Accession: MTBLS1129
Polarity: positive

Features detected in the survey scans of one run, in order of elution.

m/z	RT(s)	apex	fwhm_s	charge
781.066	251	4.9e4	2	-
570.348	251	4.8e4	3	-
568.085	251	4.7e4	1	-
661.731	251	4.6e4	2	3
571.782	251	4.4e4	2	-
980.602	251	4.3e4	1	-
578.086	251	4.1e4	2	-
562.207	251	4.1e4	2	-
578.482	251	4.1e4	2	-
565.782	251	4.0e4	1	-
565.930	251	3.7e4	2	-
575.638	252	8.9e4	3	-
674.255	252	8.2e4	2	3
574.784	252	8.1e4	2	-
667.255	252	7.9e4	2	-
569.635	252	6.4e4	2	-
572.781	252	6.0e4	2	-
668.909	252	5.8e4	2	3
576.631	252	5.7e4	2	-
797.889	252	5.6e4	2	-
665.731	252	5.5e4	2	-
569.781	252	5.4e4	2	-
576.209	252	5.3e4	2	-
678.746	252	5.2e4	2	-
579.484	252	5.2e4	2	-
578.634	252	5.2e4	2	-
671.739	252	5.1e4	2	-
664.905	252	5.0e4	2	-
806.693	252	4.9e4	2	-
796.698	252	4.7e4	2	-
805.696	252	4.6e4	2	-
572.354	252	4.5e4	2	-
566.349	252	4.5e4	2	-
580.655	252	4.4e4	2	-
679.099	252	4.3e4	3	-
680.394	252	4.3e4	3	-
798.880	252	3.6e4	2	-
582.632	252	8.0e4	2	1
581.789	252	7.9e4	2	-
578.784	252	7.8e4	3	-
681.598	252	7.8e4	3	2
674.915	252	7.6e4	2	3
578.936	252	7.6e4	2	-
682.259	252	7.5e4	3	3
674.096	252	7.0e4	2	3
672.239	252	6.9e4	3	-
575.216	252	6.9e4	2	-
581.086	252	6.9e4	2	-
576.355	252	6.8e4	2	-
675.414	252	6.7e4	2	3
582.216	252	6.7e4	2	-
797.691	252	6.5e4	2	-
679.739	252	6.2e4	2	-
569.918	252	5.9e4	2	-
678.923	252	5.6e4	2	-
584.938	252	5.6e4	2	-
580.795	252	5.6e4	2	-
580.943	252	5.3e4	2	-
589.070	252	5.3e4	2	-
580.508	252	4.9e4	2	-
574.235	252	4.7e4	2	-
673.093	252	4.4e4	1	-
815.503	252	4.4e4	2	-
586.638	252	4.4e4	2	-
806.490	252	4.3e4	2	-
805.498	252	4.2e4	2	-
579.085	252	4.0e4	2	-
585.483	252	3.7e4	1	-
591.785	252	3.4e4	2	-
682.923	252	3.3e4	3	-
589.337	252	3.0e4	1	-
594.652	252	9.1e4	1	-
689.925	252	9.1e4	2	-
588.076	252	8.2e4	2	-
585.074	252	8.2e4	2	-
588.503	252	8.2e4	2	-
594.796	252	7.6e4	3	-
586.798	252	7.6e4	2	-
594.096	252	7.3e4	2	-
683.082	252	7.3e4	2	3
689.105	252	6.6e4	2	2
586.947	252	6.5e4	2	-
588.792	252	6.3e4	2	-
597.794	252	6.3e4	2	-
587.362	252	6.3e4	2	-
581.506	252	6.2e4	2	-
587.945	252	6.0e4	1	-
595.362	252	5.8e4	2	-
683.585	252	5.7e4	1	-
593.099	252	5.6e4	2	-
585.940	252	5.2e4	2	-
590.946	252	5.1e4	2	-
585.360	252	5.0e4	2	-
587.093	252	5.0e4	2	-
590.798	252	4.9e4	2	-
598.493	252	4.7e4	2	-
687.750	252	4.7e4	2	-
601.343	252	4.6e4	1	1
591.645	252	4.6e4	2	-
592.947	252	4.5e4	2	-
